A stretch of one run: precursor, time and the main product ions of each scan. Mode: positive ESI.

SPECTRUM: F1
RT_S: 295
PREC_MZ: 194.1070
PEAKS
56.965,4
59.049,4
82.018,2
87.028,2
96.033,5
96.996,15
105.039,3
107.044,2
115.007,13
116.049,8
118.054,15
125.054,6
127.060,33
136.065,100
137.027,3
145.070,60
154.076,5
155.038,10
173.048,6

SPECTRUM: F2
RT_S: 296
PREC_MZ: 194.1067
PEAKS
56.965,5
59.049,4
64.007,3
87.028,3
96.033,3
96.996,16
105.039,4
107.043,3
115.007,10
116.049,6
118.054,15
125.054,7
127.059,32
136.065,100
137.028,2
137.066,3
138.061,2
145.070,54
154.075,5
155.038,10
173.048,7

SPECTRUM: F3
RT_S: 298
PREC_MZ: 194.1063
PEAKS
56.965,3
59.049,5
64.007,2
78.022,3
87.028,2
96.033,4
96.996,11
107.044,2
115.007,10
116.049,5
118.054,16
125.054,4
127.059,36
136.064,100
137.027,2
145.070,57
154.075,6
155.038,10
173.048,9

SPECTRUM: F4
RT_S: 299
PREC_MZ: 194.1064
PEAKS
56.965,3
59.049,4
78.022,2
87.028,4
96.034,4
96.996,13
105.039,2
107.044,2
115.007,10
116.049,5
118.054,10
125.054,6
127.059,30
136.064,100
137.027,2
145.070,50
154.075,5
155.038,10
173.048,7

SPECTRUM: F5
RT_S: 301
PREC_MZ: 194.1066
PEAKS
56.964,3
59.049,4
78.022,2
87.028,3
96.033,3
96.996,13
107.044,3
115.007,9
116.049,6
118.054,14
125.054,6
127.059,34
136.064,100
137.028,3
145.070,62
154.075,6
155.038,10
173.049,6

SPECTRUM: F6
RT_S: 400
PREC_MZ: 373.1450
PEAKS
127.034,2
155.065,6
169.081,2
171.060,7
173.076,3
179.068,9
189.071,4
197.079,100
198.082,13
199.085,2
210.081,2
225.107,8
238.080,2
243.117,5
265.102,10
266.109,6
281.133,54
282.137,9
309.128,14
310.133,2

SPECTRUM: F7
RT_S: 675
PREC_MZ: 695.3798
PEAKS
70.065,5
115.087,7
379.331,4
397.342,3
693.610,3
695.380,100

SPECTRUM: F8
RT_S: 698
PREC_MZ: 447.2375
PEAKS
236.163,5
447.238,100

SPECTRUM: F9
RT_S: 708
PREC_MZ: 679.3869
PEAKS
70.065,4
115.086,5
679.388,100

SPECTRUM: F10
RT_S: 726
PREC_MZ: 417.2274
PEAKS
199.133,10
417.226,100

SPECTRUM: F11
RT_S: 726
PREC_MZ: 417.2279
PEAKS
67.054,3
89.059,3
199.131,16
417.227,100

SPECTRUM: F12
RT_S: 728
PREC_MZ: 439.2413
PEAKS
199.133,8
439.240,100

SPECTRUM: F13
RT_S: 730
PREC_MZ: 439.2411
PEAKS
199.134,8
439.241,100

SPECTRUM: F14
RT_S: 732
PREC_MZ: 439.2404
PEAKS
89.059,4
199.132,19
439.240,100

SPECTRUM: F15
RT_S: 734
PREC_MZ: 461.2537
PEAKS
199.132,10
461.253,100

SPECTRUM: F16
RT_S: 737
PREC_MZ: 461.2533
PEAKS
89.059,3
133.086,4
199.132,26
461.253,100

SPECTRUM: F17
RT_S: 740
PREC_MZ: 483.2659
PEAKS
185.096,4
199.133,20
253.084,21
254.086,4
483.267,100

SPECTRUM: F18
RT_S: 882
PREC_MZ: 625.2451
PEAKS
199.134,4
281.101,5
367.136,9
453.173,5
539.212,5
625.247,100

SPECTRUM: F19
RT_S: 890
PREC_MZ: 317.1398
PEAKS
89.038,4
103.054,4
130.066,4
258.102,9
259.111,6
274.134,8
317.140,100

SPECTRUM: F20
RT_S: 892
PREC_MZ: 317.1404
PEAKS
89.039,4
103.054,4
104.049,5
255.092,4
257.102,4
258.103,5
259.110,6
274.134,7
317.140,100

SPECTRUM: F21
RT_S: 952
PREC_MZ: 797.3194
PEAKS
281.099,5
797.320,100

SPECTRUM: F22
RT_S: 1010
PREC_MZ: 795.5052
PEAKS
795.411,3
795.505,100

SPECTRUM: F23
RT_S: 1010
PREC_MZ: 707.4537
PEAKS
70.065,5
115.087,7
707.453,100

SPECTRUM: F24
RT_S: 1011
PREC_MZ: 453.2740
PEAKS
227.200,7
453.274,100

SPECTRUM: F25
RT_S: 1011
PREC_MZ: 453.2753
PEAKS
227.202,13
453.274,100

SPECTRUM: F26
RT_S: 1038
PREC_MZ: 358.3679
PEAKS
70.065,5
356.286,10
358.368,100

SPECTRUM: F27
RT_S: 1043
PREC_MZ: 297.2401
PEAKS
74.096,31
297.241,100

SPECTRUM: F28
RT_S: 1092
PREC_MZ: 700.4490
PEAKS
226.952,6
418.200,21
419.204,5
700.455,100

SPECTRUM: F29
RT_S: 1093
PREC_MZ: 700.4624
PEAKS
226.951,5
418.200,20
700.454,100

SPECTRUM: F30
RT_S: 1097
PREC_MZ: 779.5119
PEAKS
779.510,100

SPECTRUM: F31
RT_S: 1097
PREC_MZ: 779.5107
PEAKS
779.510,100

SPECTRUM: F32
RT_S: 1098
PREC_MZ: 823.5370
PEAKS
595.327,1
823.538,100

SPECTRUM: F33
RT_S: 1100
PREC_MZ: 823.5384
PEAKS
823.537,100

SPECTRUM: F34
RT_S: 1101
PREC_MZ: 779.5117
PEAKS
779.511,100

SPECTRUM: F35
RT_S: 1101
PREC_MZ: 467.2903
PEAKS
255.232,5
467.290,100

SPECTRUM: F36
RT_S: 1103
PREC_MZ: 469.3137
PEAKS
467.290,20
467.792,15
469.313,100

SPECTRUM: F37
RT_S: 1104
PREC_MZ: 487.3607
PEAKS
487.360,100

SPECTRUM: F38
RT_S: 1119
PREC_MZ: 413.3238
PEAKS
81.070,7
105.071,4
133.101,4
159.117,7
395.368,13
413.324,100

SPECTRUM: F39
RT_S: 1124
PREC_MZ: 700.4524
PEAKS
226.951,9
418.200,24
419.202,5
700.454,100

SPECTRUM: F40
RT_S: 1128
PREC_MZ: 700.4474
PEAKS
226.952,8
418.200,25
419.202,5
700.454,100

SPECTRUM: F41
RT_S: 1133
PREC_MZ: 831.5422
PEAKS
198.973,2
831.542,100

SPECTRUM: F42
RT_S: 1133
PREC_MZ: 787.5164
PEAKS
184.075,1
731.631,2
787.516,100

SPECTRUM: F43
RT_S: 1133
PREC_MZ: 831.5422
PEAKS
831.542,100

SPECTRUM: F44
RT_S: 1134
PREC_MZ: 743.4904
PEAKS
195.004,1
674.438,1
743.490,100

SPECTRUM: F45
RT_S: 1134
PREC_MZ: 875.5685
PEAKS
595.328,1
667.352,1
875.568,100

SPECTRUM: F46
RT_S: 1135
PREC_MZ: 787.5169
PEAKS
507.277,1
579.299,1
787.516,100

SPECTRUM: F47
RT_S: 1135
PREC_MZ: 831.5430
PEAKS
551.303,1
831.543,100

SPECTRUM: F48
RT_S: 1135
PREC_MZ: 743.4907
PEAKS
743.490,100

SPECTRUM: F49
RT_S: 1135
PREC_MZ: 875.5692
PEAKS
595.330,1
667.349,1
875.569,100

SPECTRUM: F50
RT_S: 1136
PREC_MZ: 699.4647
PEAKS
418.201,1
699.465,100

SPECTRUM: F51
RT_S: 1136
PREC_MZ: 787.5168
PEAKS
507.276,1
787.516,100

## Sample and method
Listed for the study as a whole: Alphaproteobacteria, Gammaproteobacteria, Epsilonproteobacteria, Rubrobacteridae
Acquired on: maXis
Preparation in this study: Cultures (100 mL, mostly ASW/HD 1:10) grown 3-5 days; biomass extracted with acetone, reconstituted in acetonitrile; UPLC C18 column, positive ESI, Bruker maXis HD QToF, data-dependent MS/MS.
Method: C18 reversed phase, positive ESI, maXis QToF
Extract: acetone extract of biomass
Material: bacterial cells
Title: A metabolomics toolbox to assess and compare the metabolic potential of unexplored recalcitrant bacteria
